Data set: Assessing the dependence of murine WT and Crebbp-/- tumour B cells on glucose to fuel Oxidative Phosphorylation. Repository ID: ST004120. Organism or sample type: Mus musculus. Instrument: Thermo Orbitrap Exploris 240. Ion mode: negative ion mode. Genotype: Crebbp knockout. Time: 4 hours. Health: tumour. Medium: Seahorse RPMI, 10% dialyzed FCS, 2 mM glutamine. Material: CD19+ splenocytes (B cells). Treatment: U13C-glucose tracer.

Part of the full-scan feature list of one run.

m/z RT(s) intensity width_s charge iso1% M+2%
262.145 156 8.0e4 14 - - -
153.992 156 7.7e4 20 - - -
398.182 156 7.5e4 8 - - -
166.059 156 7.3e4 4 - - -
361.260 156 5.2e4 21 - - -
582.341 157 7.6e5 4 1 36 -
570.341 157 6.0e5 4 - - -
437.267 157 5.6e5 4 - - -
241.072 157 5.2e5 5 - - -
242.176 157 4.8e5 4 - - -
227.092 157 4.8e5 5 - - -
436.283 157 4.7e5 5 - - -
464.315 157 4.2e5 5 1 18 -
225.077 157 3.3e5 8 - - -
223.061 157 2.6e5 5 - - -
252.135 157 2.3e5 5 - - -
193.051 157 2.2e5 5 - - -
460.328 157 2.0e5 5 - - -
248.080 157 1.8e5 5 - - -
211.098 157 1.7e5 5 - - -
210.114 157 1.5e5 16 - - -
235.121 157 1.4e5 24 - - -
298.130 157 1.1e5 6 - - -
524.278 157 1.1e5 4 - - -
255.088 157 8.6e4 9 - - -
162.031 157 5.2e4 10 - - -
277.108 157 4.8e4 5 - - -
209.046 158 7.7e5 3 - - -
409.236 158 7.4e5 4 - - -
213.077 158 7.0e5 4 - - -
171.103 158 6.6e5 15 - - -
599.320 158 6.0e5 3 - - -
199.098 158 6.0e5 4 - - -
260.129 158 5.4e5 4 - - -
224.093 158 5.4e5 4 - - -
113.061 158 5.3e5 4 - - -
254.103 158 5.0e5 5 - - -
185.046 158 4.8e5 4 - - -
129.056 158 4.6e5 5 - - -
199.061 158 4.6e5 4 - - -
438.299 158 4.6e5 3 - - -
99.045 158 4.2e5 4 - - -
205.051 158 4.0e5 4 - - -
173.046 158 4.0e5 4 - - -
201.077 158 3.7e5 4 - - -
155.035 158 3.4e5 4 - - -
211.061 158 3.2e5 5 - - -
258.114 158 2.9e5 6 - - -
215.092 158 2.9e5 5 - - -
196.025 158 2.9e5 21 - - -
197.082 158 2.9e5 4 - - -
243.087 158 2.8e5 5 - - -
344.150 158 2.8e5 4 - - -
187.134 158 2.7e5 4 - - -
187.061 158 2.5e5 25 - - -
185.118 158 2.5e5 28 - - -
184.062 158 2.5e5 6 - - -
215.129 158 2.4e5 6 - - -
155.071 158 2.3e5 3 - - -
159.066 158 2.3e5 4 - - -
478.294 158 2.2e5 3 - - -
435.252 158 2.2e5 4 - - -
177.056 158 2.0e5 5 - - -
223.109 158 2.0e5 5 - - -
127.076 158 1.9e5 10 - - -
317.124 158 1.9e5 6 - - -
568.362 158 1.9e5 3 - - -
201.113 158 1.8e5 6 - - -
169.123 158 1.8e5 29 - - -
94.030 158 1.8e5 5 - - -
165.056 158 1.8e5 7 - - -
168.030 158 1.7e5 5 - - -
196.062 158 1.7e5 6 - - -
181.087 158 1.7e5 5 - - -
187.097 158 1.6e5 5 - - -
173.082 158 1.5e5 5 - - -
179.071 158 1.5e5 5 - - -
195.066 158 1.5e5 4 - - -
169.087 158 1.4e5 5 - - -
241.144 158 1.4e5 13 - - -
227.129 158 1.4e5 19 - - -
326.125 158 1.4e5 4 - - -
293.151 158 1.3e5 3 - - -
240.088 158 1.3e5 3 - - -
111.045 158 1.3e5 6 - - -
198.077 158 1.2e5 5 - - -
461.160 158 1.2e5 26 - - -
179.035 158 1.2e5 7 - - -
221.082 158 1.2e5 6 - - -
270.098 158 1.1e5 12 - - -
385.150 158 1.1e5 4 - - -
164.035 158 1.0e5 5 - - -
155.108 158 1.0e5 7 - - -
196.098 158 1.0e5 5 - - -
229.145 158 1.0e5 7 - - -
301.217 158 9.8e4 22 - - -
212.093 158 9.8e4 6 - - -
255.160 158 9.6e4 10 - - -
297.134 158 9.2e4 4 - - -
397.198 158 8.9e4 7 - - -
330.171 158 8.9e4 24 - - -
163.015 158 8.5e4 21 - - -
151.040 158 8.1e4 11 - - -
126.056 158 7.3e4 13 - - -
160.015 158 6.6e4 9 - - -
107.050 158 6.6e4 16 - - -
280.119 158 6.4e4 10 - - -
481.247 158 7.4e5 4 2 89 -
177.023 158 6.3e5 3 - - -
143.035 158 5.3e5 5 - - -
357.062 158 2.1e5 3 - - -
494.254 158 2.1e5 5 - - -
134.047 158 2.0e5 6 - - -
117.056 158 1.7e5 3 - - -
497.242 158 1.7e5 5 2 65 -
156.067 158 1.7e5 8 - - -
495.262 158 1.7e5 4 - - -
496.269 158 1.5e5 5 - - -
229.072 158 1.1e5 6 - - -
821.470 158 1.0e5 4 - - -
241.181 158 8.4e4 6 - - -
470.254 159 2.2e5 6 2 43 -
469.744 159 1.7e5 5 - - -
605.258 159 1.6e5 6 - - -
503.207 159 8.3e4 7 - - -
480.239 159 7.5e4 6 - - -
182.046 159 6.1e4 47 - - -
245.057 160 4.4e4 6 - - -
153.072 160 4.3e4 27 - - -
108.020 161 3.9e4 11 - - -
454.317 162 6.2e5 12 1 26 -
168.067 162 1.2e5 12 - - -
357.047 163 9.0e4 11 - - -
178.054 163 6.3e4 18 - - -
257.240 163 3.8e4 139 - - -
559.379 164 5.1e4 10 - - -
204.067 164 4.7e4 7 - - -
225.044 165 3.9e4 225 - - -
261.113 166 4.3e4 70 - - -
165.021 167 9.4e4 7 - - -
314.140 168 4.1e4 69 - - -
240.143 171 5.0e4 108 - - -
87.009 171 7.0e5 13 1 9 7
165.021 172 1.1e5 44 - - -
254.698 172 4.6e4 16 - - -
271.228 172 4.5e4 86 - - -
179.035 173 7.6e4 12 - - -
133.051 173 4.8e4 40 - - -
255.230 173 4.7e4 28 - - -
610.212 173 3.7e4 64 - - -
106.041 174 1.2e5 8 - - -
531.347 174 9.0e4 18 - - -
207.066 174 5.5e4 13 - - -
654.238 175 4.5e4 68 - - -
527.133 176 4.4e4 57 - - -
118.051 176 4.2e4 63 - - -
281.099 176 3.7e4 8 - - -
73.030 177 6.1e5 382 - - -
134.061 177 1.0e5 10 - - -
389.139 177 4.9e4 10 - - -
165.058 178 1.3e5 15 - - -
395.090 178 6.8e4 51 - - -
312.011 178 6.1e4 58 - - -
253.086 178 4.3e4 68 - - -
159.066 180 3.2e5 6 - - -
79.957 182 9.9e4 8 - - -
272.019 183 9.6e4 63 - - -
213.108 184 5.8e4 9 - - -
290.029 186 7.9e4 63 - - -
355.098 187 3.0e5 72 - - -
122.968 187 3.9e4 75 - - -
106.041 189 2.4e5 4 - - -
91.030 189 5.1e4 29 - - -
123.056 189 3.9e4 27 - - -
188.000 190 5.0e4 10 - - -
220.936 190 4.9e4 74 - - -
79.957 191 1.1e5 29 - - -
377.106 191 9.7e4 10 - - -
183.103 191 4.3e4 201 - - -
357.094 191 3.9e4 71 - - -
430.993 193 4.4e4 218 - - -
843.344 193 4.1e4 63 - - -
165.058 194 1.2e5 26 - - -
170.997 195 6.5e5 40 - - -
92.035 195 5.2e5 7 - - -
332.065 196 4.2e4 81 - - -
89.024 197 6.1e5 8 - - -
196.029 199 7.8e4 11 - - -
399.124 200 6.8e4 64 - - -
254.698 200 3.9e4 16 - - -
181.051 201 6.8e5 11 1 10 -
130.051 201 8.1e4 19 - - -
160.062 201 4.9e4 13 - - -
166.050 202 7.3e4 50 - - -
239.202 202 4.0e4 187 - - -
170.997 203 6.9e5 7 - - -
505.151 203 5.4e4 60 - - -
166.058 204 6.7e4 49 - - -
272.883 205 2.9e5 7 - - -
195.906 205 1.8e5 5 - - -
232.925 205 6.4e4 27 - - -
262.145 205 4.5e4 64 - - -
106.041 206 2.1e5 5 - - -
302.074 209 4.6e4 17 - - -
172.958 210 3.0e5 50 - - -
91.031 210 1.7e5 16 - - -
199.038 210 1.2e5 14 - - -
302.001 210 4.4e4 31 - - -
166.061 210 3.9e4 22 - - -
106.041 211 1.8e5 6 - - -
165.058 211 1.1e5 10 - - -
83.025 211 8.8e4 4 - - -
633.260 211 5.1e4 72 - - -
90.028 212 1.9e5 15 - - -
343.063 215 9.7e4 24 - - -
422.172 215 3.9e4 76 - - -
79.957 216 9.7e4 7 - - -
211.010 216 5.1e4 256 - - -
275.935 216 3.7e4 50 - - -
338.037 217 7.8e4 9 - - -
147.045 217 7.6e4 12 - - -
156.964 218 1.1e5 10 - - -
350.095 218 6.5e4 84 - - -
375.159 218 4.4e4 10 - - -
165.075 219 8.9e4 11 - - -
481.161 220 4.6e4 9 - - -
248.079 221 1.1e5 10 - - -
243.062 222 1.5e5 10 - - -
111.020 222 1.3e5 12 - - -
298.046 222 4.5e4 226 - - -
311.075 224 2.1e5 9 1 11 -
306.058 225 3.0e5 9 1 14 10
251.032 226 1.7e5 9 - - -
339.927 226 4.1e4 9 - - -
91.040 227 2.3e5 18 - - -
695.252 227 4.1e4 7 - - -
273.076 228 5.6e5 10 1 7 5
444.199 228 2.6e5 18 1 21 -
146.966 228 1.6e5 8 - - -
484.164 228 9.9e4 10 - - -
462.120 228 3.7e4 11 - - -
322.069 228 1.2e5 11 - - -
189.004 228 6.2e4 24 - - -
533.157 228 4.2e4 7 - - -
235.954 229 1.6e5 16 - - -
313.931 229 6.2e4 14 - - -
165.058 231 1.1e5 25 - - -
116.035 234 5.1e4 119 - - -
360.071 235 4.3e4 16 - - -
235.040 236 4.1e4 11 - - -
152.002 238 1.7e5 11 - - -
141.020 238 4.1e4 6 - - -
135.031 239 5.4e4 8 - - -
455.063 240 4.4e4 19 - - -
106.041 241 5.6e5 4 - - -
259.073 241 4.7e5 19 1 13 -
426.135 241 2.1e5 20 - - -
83.025 241 1.2e5 8 - - -
237.083 241 1.0e5 14 - - -
419.042 241 7.9e4 15 - - -
681.249 241 7.5e4 21 - - -
91.030 241 7.4e4 18 - - -
470.161 241 7.2e4 20 - - -
237.098 241 6.2e4 14 - - -
299.092 241 6.2e4 19 - - -
660.271 241 6.1e4 21 - - -
870.355 241 5.8e4 21 - - -
136.052 241 4.4e4 12 - - -
105.046 241 4.1e4 19 - - -
897.366 241 4.0e4 11 - - -
497.172 241 3.5e5 12 1 20 6
238.088 241 7.7e4 17 - - -
299.066 241 7.6e4 18 - - -
475.190 242 6.0e5 11 1 18 8
427.103 242 1.6e5 12 - - -
686.278 242 8.4e4 12 - - -
99.028 242 4.5e4 90 - - -
659.267 243 2.2e5 21 - - -
450.175 243 1.4e5 17 - - -
238.091 243 1.2e5 11 - - -
708.260 243 9.0e4 14 1 38 -
437.053 243 8.2e4 16 - - -
515.030 243 5.8e4 15 - - -
449.183 244 2.5e5 17 - - -
619.302 244 9.0e4 13 1 35 -
237.099 244 8.5e4 13 - - -
630.130 244 6.2e4 20 - - -
199.092 244 4.0e4 10 - - -
237.081 245 6.1e4 12 - - -
74.025 246 1.2e5 6 - - -
489.034 246 8.5e4 17 - - -
195.997 246 3.9e4 216 - - -
130.042 247 5.9e4 13 - - -
427.138 247 4.0e4 20 - - -
170.997 248 7.6e5 23 - - -
105.989 249 4.1e4 47 - - -
74.025 250 1.2e5 5 - - -
130.042 250 7.6e4 4 - - -
388.116 250 6.7e4 19 - - -
140.986 251 4.5e4 10 - - -
106.041 253 2.8e5 5 - - -
155.010 254 2.0e5 13 1 20 -
150.017 254 5.4e4 14 - - -
572.193 254 3.8e4 14 - - -
190.010 254 3.7e4 11 - - -
220.093 254 1.3e5 16 - - -
317.079 254 1.2e5 15 - - -
279.060 254 4.4e4 9 - - -
339.123 255 3.8e5 14 1 12 -
165.021 255 6.1e4 18 - - -
224.028 255 4.0e4 224 - - -
302.001 256 5.1e5 15 1 7 6
74.025 256 1.2e5 5 - - -
550.211 256 8.8e4 14 1 26 -
190.016 256 4.5e4 180 - - -
217.083 256 3.8e4 14 - - -
83.025 257 8.6e4 13 - - -
417.228 257 4.6e4 22 - - -
379.978 257 3.9e4 14 - - -
510.246 258 4.3e4 13 - - -
304.053 260 4.9e4 14 - - -
208.110 261 4.6e4 37 - - -
170.997 262 7.7e5 29 - - -
165.058 263 1.1e5 13 - - -
169.098 266 7.2e5 104 - - -
286.010 266 4.2e4 233 - - -
74.025 267 1.3e5 10 - - -
106.041 268 1.6e5 4 - - -
248.057 268 5.1e4 20 - - -
453.152 269 4.1e4 19 - - -
270.102 270 3.2e5 17 1 13 -
100.986 270 9.5e4 228 - - -
624.284 270 9.2e4 17 1 31 -
158.119 270 4.5e4 16 - - -
79.958 271 1.0e5 61 - - -
166.050 271 6.8e4 45 - - -
348.091 271 5.6e4 17 - - -
160.098 271 4.5e4 12 - - -
264.109 271 4.0e4 15 - - -
272.883 272 1.6e5 4 - - -
195.906 272 1.1e5 4 - - -
144.975 273 3.7e4 21 - - -
202.108 274 5.8e4 18 - - -
74.025 277 1.2e5 11 - - -
330.171 277 3.8e4 94 - - -
187.072 278 1.1e5 18 - - -
165.058 278 1.1e5 12 - - -
124.991 279 1.6e5 13 - - -
283.133 280 7.8e4 15 - - -
178.072 282 2.0e5 13 - - -
116.072 282 2.0e5 17 - - -
146.046 282 7.0e4 21 - - -
165.058 282 1.2e5 12 - - -
538.247 282 1.2e5 16 1 20 -
262.145 282 4.1e4 138 - - -
189.040 283 3.9e5 15 1 9 -
304.053 283 5.0e4 14 - - -
389.098 283 4.1e4 17 - - -
176.010 284 8.1e4 122 - - -
298.080 284 5.4e4 12 - - -
408.200 284 5.0e4 11 - - -
235.121 284 4.8e4 125 - - -
233.078 284 4.3e4 12 - - -
378.109 284 3.8e4 9 - - -
76.970 285 3.2e5 219 - - -
238.095 285 2.3e5 13 1 20 12
301.090 285 1.7e5 13 1 21 -
145.053 285 9.7e4 15 - - -
235.085 285 7.0e4 12 - - -
209.024 286 5.0e4 14 - - -
274.071 287 3.9e4 13 - - -
106.041 288 1.9e5 6 - - -
469.012 289 4.2e4 117 - - -
74.025 292 1.3e5 26 - - -
411.090 292 6.3e4 82 - - -
410.042 293 1.1e5 126 - - -
359.131 294 7.7e4 13 - - -
275.935 294 4.4e4 117 - - -
322.009 295 2.4e5 13 - - -
148.044 296 4.4e5 11 - - -
298.914 296 6.2e4 118 - - -
172.993 296 6.1e4 108 - - -
185.112 296 3.9e4 229 - - -
470.009 297 1.6e5 120 - - -
165.021 297 4.0e4 24 - - -
392.031 300 7.6e4 123 - - -
202.108 301 4.8e4 15 - - -
166.050 302 7.2e4 27 - - -
412.074 302 4.5e4 63 - - -
603.119 303 6.3e4 84 - - -
314.128 304 4.2e4 16 - - -
117.929 305 4.2e4 14 - - -
192.911 305 3.7e4 19 - - -
206.077 309 4.4e4 14 - - -
225.065 310 8.2e4 13 - - -
392.126 311 6.7e4 16 - - -
169.098 312 7.1e5 12 - - -
414.170 312 2.9e5 12 1 23 -
436.152 312 4.6e4 11 - - -
270.098 312 3.9e4 102 - - -
